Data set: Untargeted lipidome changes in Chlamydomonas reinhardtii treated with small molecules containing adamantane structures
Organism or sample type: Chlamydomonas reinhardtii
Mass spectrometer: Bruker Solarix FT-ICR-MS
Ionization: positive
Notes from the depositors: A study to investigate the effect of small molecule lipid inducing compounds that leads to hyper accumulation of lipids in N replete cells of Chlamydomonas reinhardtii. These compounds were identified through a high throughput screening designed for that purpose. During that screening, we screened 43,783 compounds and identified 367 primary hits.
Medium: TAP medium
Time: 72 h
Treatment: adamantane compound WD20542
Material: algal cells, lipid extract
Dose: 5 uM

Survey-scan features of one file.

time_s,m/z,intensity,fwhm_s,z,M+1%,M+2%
1612,183.652,2.9e7,6,-,-,-
1612,760.598,2.6e7,6,-,-,-
1612,367.327,2.5e7,5,-,-,-
1612,766.575,2.5e7,13,1,55,15
1612,367.240,1.4e7,35,-,-,-
1612,183.660,1.0e7,5,-,-,-
1612,244.886,8.4e6,35,-,-,-
1612,792.564,2.4e7,21,1,52,13
1613,734.584,3.1e8,36,-,-,-
1613,244.877,3.4e7,7,-,-,-
1613,183.646,2.9e7,6,-,-,-
1613,244.855,2.5e7,33,-,-,-
1613,736.588,2.0e7,17,-,-,-
1613,244.847,2.0e7,9,-,-,-
1613,183.642,1.3e7,6,-,-,-
1613,735.651,9.1e6,6,-,-,-
1614,244.870,6.4e7,4,-,-,-
1614,367.248,1.3e7,9,-,-,-
1615,868.689,2.7e7,9,1,63,-
1615,760.480,2.1e7,27,1,53,-
1615,734.325,9.7e6,9,-,-,-
1616,894.703,1.5e7,11,-,-,-
1616,368.272,8.9e6,55,-,-,-
1618,734.553,3.9e8,11,-,-,-
1618,244.868,2.0e7,5,-,-,-
1618,367.789,1.2e7,8,-,-,-
1620,868.636,2.8e7,19,1,59,-
1620,868.570,1.4e7,17,1,60,-
1620,434.329,8.8e6,16,2,59,-
1620,894.645,1.5e7,21,-,-,-
1622,868.707,3.0e7,13,1,65,-
1622,894.725,2.0e7,13,1,61,-
1622,842.682,9.4e6,11,1,62,-
1623,734.621,2.6e7,6,-,-,-
1623,895.648,9.2e6,21,-,-,-
1623,894.576,8.6e6,18,1,60,-
1623,244.860,8.2e6,7,-,-,-
1631,734.404,8.8e6,9,1,49,-
1632,870.645,2.2e7,25,1,59,-
1636,896.655,1.5e7,30,1,63,-
